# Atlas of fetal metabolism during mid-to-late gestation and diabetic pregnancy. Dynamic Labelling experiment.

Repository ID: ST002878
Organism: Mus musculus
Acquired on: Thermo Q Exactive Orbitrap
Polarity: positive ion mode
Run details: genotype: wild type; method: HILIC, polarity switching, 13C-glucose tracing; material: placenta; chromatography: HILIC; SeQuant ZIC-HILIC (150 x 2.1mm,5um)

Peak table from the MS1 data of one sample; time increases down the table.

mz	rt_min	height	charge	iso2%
195.1377	14.44	4.0e3	-	-
133.0858	14.44	4.0e3	-	-
193.1583	14.44	3.9e3	-	-
392.2859	14.44	3.5e3	-	-
111.0918	14.44	3.4e3	-	-
250.9994	14.44	3.2e3	-	-
294.2054	14.44	2.8e3	-	-
130.9576	14.44	2.8e3	-	-
113.1186	14.44	2.7e3	-	-
400.2216	14.49	2.6e4	1	-
189.1251	14.49	1.9e4	-	-
189.1417	14.49	1.3e4	-	-
189.1226	14.49	8.6e3	-	-
126.1025	14.49	7.3e3	-	-
234.1330	14.49	6.2e3	-	-
229.1539	14.49	3.8e3	-	-
156.9902	14.49	3.5e3	-	-
299.2572	14.49	3.5e3	-	-
227.0906	14.49	3.2e3	-	-
138.0911	14.49	2.9e3	-	-
131.0894	14.49	2.7e3	-	-
153.0656	14.49	2.5e3	-	-
144.1129	14.55	6.4e4	1	-
190.1314	14.55	3.9e4	-	-
211.1163	14.55	2.5e4	1	-
172.1077	14.55	1.8e4	-	-
212.0806	14.55	1.4e4	-	-
233.0977	14.55	1.2e4	-	-
184.8885	14.55	8.0e3	-	-
233.1238	14.55	6.4e3	-	-
140.9588	14.55	4.5e3	-	-
134.1174	14.55	4.4e3	-	-
208.9339	14.55	4.2e3	-	-
156.1493	14.55	4.1e3	-	-
148.0602	14.55	4.0e3	-	-
204.9221	14.55	3.2e3	-	-
172.1691	14.55	3.2e3	-	-
141.1020	14.55	3.0e3	-	-
160.9012	14.55	2.9e3	-	-
156.9804	14.55	2.9e3	-	-
251.1594	14.60	4.1e4	-	-
171.1010	14.60	4.5e3	-	-
140.1068	14.60	3.5e3	-	-
130.0320	14.60	3.2e3	-	-
388.2527	14.60	2.8e3	-	-
202.9333	14.66	4.1e3	-	-
110.0966	14.66	3.6e3	-	-
369.0218	14.66	3.0e3	-	-
179.1061	14.66	2.9e3	-	-
122.0713	14.72	9.6e3	-	-
112.1162	14.72	7.7e3	-	-
280.2627	14.72	3.7e3	-	-
292.0345	14.72	3.5e3	-	-
502.8030	14.72	3.5e3	-	-
130.1225	14.72	3.1e3	-	-
115.0503	14.72	2.9e3	-	-
157.1334	14.72	2.8e3	-	-
199.1435	14.72	2.7e3	-	-
212.1639	14.77	3.6e3	-	-
96.0447	14.77	3.2e3	-	-
265.1109	14.83	1.2e4	-	-
150.1123	14.83	5.9e3	-	-
170.0809	14.83	3.2e3	-	-
163.1156	14.83	2.9e3	-	-
98.9844	14.83	2.9e3	-	-
193.1428	14.83	2.6e3	-	-
98.0715	14.89	2.6e3	-	-
252.1625	14.94	1.5e4	-	-
108.0446	14.94	2.8e3	-	-
225.1841	14.94	2.6e3	-	-
95.0607	15.00	6.0e4	-	-
186.2214	15.00	3.3e3	-	-
186.1851	15.00	3.1e3	-	-
169.0886	15.00	2.9e3	-	-
87.0444	15.05	2.9e3	-	-
145.0969	15.05	2.8e3	-	-
224.1272	15.05	2.8e3	-	-
155.1177	15.05	2.5e3	-	-
212.1270	15.11	4.7e3	-	-
126.0542	15.11	3.9e3	-	-
213.1841	15.11	3.0e3	-	-
97.0400	15.11	2.9e3	-	-
130.0320	15.11	2.5e3	-	-
112.1082	15.16	7.8e3	-	-
212.0752	15.16	5.1e3	-	-
466.8270	15.16	3.7e3	-	-
199.1321	15.16	3.6e3	-	-
164.1278	15.16	3.5e3	-	-
399.1431	15.16	3.2e3	-	-
271.2257	15.16	3.1e3	-	-
276.9403	15.16	2.8e3	-	-
291.1693	15.16	2.6e3	-	-
126.0661	15.22	2.7e3	-	-
174.1121	15.27	3.1e3	-	-
215.0157	15.27	3.0e3	-	-
199.1435	15.27	2.9e3	-	-
252.1437	15.27	2.5e3	-	-
150.0912	15.27	2.4e3	-	-
234.1847	15.33	5.9e3	-	-
113.1092	15.33	4.5e3	-	-
422.8372	15.33	4.2e3	-	-
137.0707	15.33	3.3e3	-	-
231.1335	15.33	2.8e3	-	-
162.9067	15.33	2.8e3	-	-
136.1119	15.33	2.7e3	-	-
112.0757	15.38	6.6e3	-	-
171.1009	15.38	3.6e3	-	-
194.9969	15.38	2.5e3	-	-
212.1175	15.44	3.8e3	-	-
136.0867	15.44	3.1e3	-	-
101.0712	15.44	3.0e3	-	-
418.8917	15.55	3.1e3	-	-
371.3143	15.55	2.7e3	-	-
452.3199	15.61	3.5e3	-	-
406.2210	15.61	3.4e3	-	-
126.0542	15.61	3.0e3	-	-
195.9824	15.61	2.7e3	-	-
120.0236	15.66	9.3e4	-	-
112.1090	15.66	5.2e3	-	-
112.0757	15.72	6.7e3	-	-
147.0762	15.72	3.4e3	-	-
96.0892	15.72	3.3e3	-	-
160.9667	15.72	3.1e3	-	-
370.1847	15.72	3.0e3	-	-
103.0868	15.72	2.4e3	-	-
571.9499	15.72	2.4e3	-	-
146.1173	15.77	3.8e3	-	-
78.0135	15.77	3.3e3	-	-
161.0498	15.77	3.0e3	-	-
244.9448	15.77	2.7e3	-	-
240.1700	15.83	3.2e3	-	-
145.0968	15.83	2.4e3	-	-
422.8634	15.89	1.0e4	-	-
322.8783	15.89	5.2e3	-	-
197.1168	15.89	3.5e3	-	-
153.0657	15.89	3.4e3	-	-
612.8163	15.89	3.3e3	-	-
200.1838	15.89	2.6e3	-	-
227.1387	15.89	2.4e3	-	-
172.1692	15.94	3.7e3	-	-
228.0059	15.94	3.5e3	-	-
138.0660	15.94	2.6e3	-	-
112.0758	16.00	6.6e3	-	-
255.2309	16.00	2.9e3	-	-
97.0764	16.00	2.6e3	-	-
141.1272	16.00	2.5e3	-	-
316.1873	16.05	5.1e3	-	-
137.0247	16.05	4.9e3	-	-
392.2862	16.05	3.2e3	-	-
81.0452	16.05	2.8e3	-	-
286.2733	16.05	2.5e3	-	-
212.0738	16.11	4.4e3	-	-
102.1280	16.11	3.2e3	-	-
130.0320	16.11	3.0e3	-	-
366.8692	16.16	4.2e3	-	-
280.2627	16.16	3.6e3	-	-
126.0538	16.16	2.9e3	-	-
177.1020	16.22	1.5e4	-	-
151.0751	16.22	4.1e3	-	-
126.0540	16.22	3.5e3	-	-
133.0858	16.22	3.2e3	-	-
141.1020	16.22	3.0e3	-	-
335.9437	16.22	2.9e3	-	-
160.9666	16.22	2.8e3	-	-
300.2009	16.27	2.7e3	-	-
250.9995	16.27	2.6e3	-	-
108.0446	16.27	2.6e3	-	-
85.0652	16.27	2.5e3	-	-
212.1272	16.33	5.6e3	-	-
238.1793	16.33	4.2e3	-	-
199.0960	16.33	4.0e3	-	-
376.8902	16.33	3.9e3	-	-
188.1282	16.33	3.3e3	-	-
110.1047	16.33	3.1e3	-	-
133.0970	16.33	3.1e3	-	-
278.9023	16.33	2.5e3	-	-
114.1189	16.33	2.2e3	-	-
340.9147	16.38	3.6e3	-	-
87.0445	16.38	3.4e3	-	-
344.2267	16.38	3.3e3	-	-
167.1428	16.38	3.0e3	-	-
206.9429	16.44	3.7e3	-	-
268.1032	16.44	3.4e3	-	-
209.1537	16.44	3.1e3	-	-
567.9782	16.44	2.8e3	-	-
151.0500	16.44	2.5e3	-	-
212.1142	16.49	4.9e3	-	-
144.6050	16.49	3.4e3	-	-
93.0702	16.49	3.1e3	-	-
394.8889	16.49	2.7e3	-	-
240.1223	16.49	2.6e3	-	-
344.8861	16.55	3.1e3	-	-
181.1583	16.55	2.8e3	-	-
252.1436	16.55	2.8e3	-	-
96.0448	16.55	2.4e3	-	-
398.8733	16.60	3.5e3	-	-
213.1842	16.60	3.4e3	-	-
146.1173	16.60	3.1e3	-	-
264.1586	16.60	2.9e3	-	-
663.9653	16.60	2.4e3	-	-
292.0346	16.66	3.0e3	-	-
235.9640	16.66	2.7e3	-	-
194.1366	16.66	2.7e3	-	-
202.0681	16.71	6.4e3	-	-
112.1082	16.71	5.8e3	-	-
212.1180	16.71	3.6e3	-	-
253.2154	16.71	2.4e3	-	-
95.0607	16.77	6.0e4	-	-
112.0757	16.77	7.3e3	-	-
188.0916	16.77	3.0e3	-	-
434.3332	16.77	2.8e3	-	-
201.1229	16.77	2.7e3	-	-
438.8398	16.83	1.2e4	-	-
112.1090	16.83	4.9e3	-	-
191.1637	16.83	3.6e3	-	-
157.1333	16.83	3.1e3	-	-
285.1799	16.83	2.4e3	-	-
283.2817	16.83	2.2e3	-	-
171.1089	16.88	3.9e3	-	-
291.1694	16.88	2.9e3	-	-
137.0707	16.88	2.9e3	-	-
223.0957	16.88	2.6e3	-	-
378.8739	16.93	1.3e4	-	-
266.9658	16.93	4.7e3	-	-
113.1092	16.93	3.8e3	-	-
97.0399	16.93	3.1e3	-	-
224.1273	16.99	3.6e3	-	-
188.1282	16.99	3.5e3	-	-
137.0595	16.99	2.8e3	-	-
255.0967	17.05	1.1e4	-	-
128.0818	17.05	5.4e3	-	-
110.0966	17.05	3.3e3	-	-
186.1850	17.05	2.9e3	-	-
98.0715	17.05	2.6e3	-	-
98.9845	17.05	2.5e3	-	-
123.0553	17.10	3.1e4	-	-
121.0269	17.10	3.8e3	-	-
200.1279	17.10	3.5e3	-	-
244.9448	17.10	3.4e3	-	-
120.0556	17.10	3.2e3	-	-
392.2861	17.10	2.9e3	-	-
410.0171	17.10	2.9e3	-	-
184.9196	17.10	2.9e3	-	-
200.2006	17.10	2.4e3	-	-
422.8372	17.16	3.2e3	-	-
166.0859	17.16	2.9e3	-	-
446.1662	17.16	2.8e3	-	-
352.9365	17.16	2.5e3	-	-
375.9362	17.22	1.3e4	-	-
376.8996	17.22	5.1e3	-	-
96.0640	17.22	4.8e3	-	-
569.9545	17.22	2.8e3	-	-
212.0765	17.27	8.6e3	-	-
151.0751	17.33	3.9e3	-	-
445.1185	17.33	3.9e3	-	-
376.8900	17.33	3.6e3	-	-
810.7385	17.38	3.8e3	-	-
229.1431	17.38	3.6e3	-	-
356.8904	17.38	3.3e3	-	-
99.0807	17.38	2.8e3	-	-
179.1064	17.38	2.6e3	-	-
158.0268	17.38	2.4e3	-	-
112.1162	17.44	4.8e3	-	-
209.0595	17.44	4.1e3	-	-
271.2258	17.44	3.6e3	-	-
212.0605	17.49	5.8e3	-	-
264.1584	17.49	3.3e3	-	-
225.1841	17.49	3.0e3	-	-
102.1280	17.49	2.9e3	-	-
171.1008	17.55	3.9e3	-	-
85.0652	17.55	2.9e3	-	-
130.0320	17.60	3.5e3	-	-
366.8685	17.65	3.3e3	-	-
111.0919	17.65	3.3e3	-	-
334.9598	17.65	3.2e3	-	-
126.0546	17.65	2.9e3	-	-
213.1478	17.65	2.4e3	-	-
102.0132	17.71	6.2e4	-	-
335.9437	17.71	4.2e3	-	-
315.0789	17.71	3.7e3	-	-
439.8395	17.71	2.8e3	-	-
156.9804	17.71	2.6e3	-	-
336.1796	17.71	2.4e3	-	-
97.0763	17.71	2.3e3	-	-
149.0958	17.76	3.4e3	-	-
133.0858	17.76	3.1e3	-	-
213.1110	17.76	2.8e3	-	-
353.9201	17.82	4.0e3	-	-
130.1225	17.82	3.1e3	-	-
149.1322	17.82	2.7e3	-	-
375.9026	17.87	8.6e3	-	-
280.9827	17.87	7.3e3	-	-
268.1034	17.87	4.4e3	-	-
155.0813	17.87	3.0e3	-	-
98.0715	17.87	3.0e3	-	-
124.0505	17.87	2.9e3	-	-
290.9173	17.87	2.7e3	-	-
95.0607	17.93	6.2e4	-	-
212.1638	17.93	4.1e3	-	-
250.9995	17.93	3.8e3	-	-
141.1020	17.93	3.5e3	-	-
344.8862	17.93	3.2e3	-	-
121.9662	17.93	2.9e3	-	-
136.0214	17.98	4.7e4	-	-
284.9196	17.98	4.6e3	-	-
663.9656	17.98	4.2e3	-	-
240.1701	17.98	3.0e3	-	-
93.0702	17.98	2.9e3	-	-
151.0500	17.98	2.9e3	-	-
85.0652	17.98	2.9e3	-	-
452.8792	18.04	1.2e4	-	-
212.1268	18.04	7.0e3	-	-
212.1142	18.04	6.5e3	-	-
240.1222	18.04	3.4e3	-	-
346.9808	18.04	3.3e3	-	-
126.0540	18.04	3.2e3	-	-
81.0452	18.04	2.9e3	-	-
418.8917	18.04	2.5e3	-	-
572.8246	18.09	4.1e3	-	-
152.0703	18.09	3.7e3	-	-
174.1121	18.09	3.0e3	-	-
151.0863	18.09	2.9e3	-	-
434.3333	18.09	2.8e3	-	-
113.1092	18.09	2.5e3	-	-
194.0979	18.15	6.9e3	-	-
87.0445	18.15	3.6e3	-	-
299.2573	18.15	3.3e3	-	-
138.0912	18.15	3.2e3	-	-
110.1047	18.15	2.9e3	-	-
354.9090	18.20	3.5e3	-	-
300.2006	18.20	3.1e3	-	-
350.0507	18.20	2.9e3	-	-
199.1435	18.20	2.6e3	-	-
112.0758	18.25	8.1e3	-	-
690.7934	18.25	5.7e3	-	-
203.0523	18.25	3.6e3	-	-
235.9640	18.25	3.2e3	-	-
439.8396	18.25	2.7e3	-	-
423.1812	18.31	3.5e3	-	-
534.8396	18.31	3.4e3	-	-
110.0966	18.31	3.3e3	-	-
231.1336	18.31	3.1e3	-	-
156.9901	18.36	4.0e3	-	-
188.0916	18.36	3.0e3	-	-
178.0351	18.42	3.1e3	-	-
130.0320	18.42	2.9e3	-	-
120.0557	18.47	3.4e3	-	-
255.2309	18.47	3.1e3	-	-
201.1120	18.47	2.8e3	-	-
445.1184	18.53	4.0e3	-	-
154.1224	18.53	2.6e3	-	-
372.0324	18.58	3.9e3	-	-
382.8441	18.58	2.8e3	-	-
438.8533	18.58	2.6e3	-	-
187.0963	18.64	4.2e3	-	-
151.0864	18.64	3.6e3	-	-
157.1696	18.64	3.6e3	-	-
199.0959	18.64	3.5e3	-	-
571.9499	18.64	3.4e3	-	-
378.8865	18.64	2.3e3	-	-
153.0656	18.69	3.6e3	-	-
317.9961	18.69	3.1e3	-	-
250.9994	18.69	2.7e3	-	-
212.0763	18.75	9.7e3	-	-
463.1453	18.75	3.5e3	-	-
224.1272	18.75	3.2e3	-	-
118.0686	18.80	4.4e3	-	-
112.0758	18.86	7.3e3	-	-
344.2268	18.86	4.8e3	-	-
366.8684	18.86	3.7e3	-	-
266.9137	18.86	3.2e3	-	-
313.9329	18.86	2.8e3	-	-
102.0133	18.91	7.5e4	-	-
95.0607	18.91	6.0e4	-	-
298.9222	18.91	5.2e3	-	-
200.9383	18.91	4.0e3	-	-
452.3200	18.91	3.7e3	-	-
110.1047	18.91	3.2e3	-	-
213.1478	18.91	3.0e3	-	-
194.1366	18.91	2.8e3	-	-
133.0858	18.97	3.2e3	-	-
112.1161	19.02	3.8e3	-	-
162.9531	19.02	3.2e3	-	-
188.1283	19.08	3.6e3	-	-
279.1005	19.08	3.5e3	-	-
229.1431	19.08	2.9e3	-	-
105.0701	19.08	2.7e3	-	-
344.8862	19.13	4.3e3	-	-
121.0269	19.13	4.1e3	-	-
354.2091	19.13	3.7e3	-	-
172.1692	19.13	2.9e3	-	-
234.1802	19.18	4.0e3	-	-
262.1429	19.18	3.3e3	-	-
97.0763	19.24	3.5e3	-	-
280.2627	19.24	3.1e3	-	-
145.0186	19.29	4.7e4	-	-
222.9951	19.29	3.9e3	-	-
131.0814	19.29	2.4e3	-	-
112.0756	19.35	6.1e3	-	-
240.1222	19.35	3.7e3	-	-
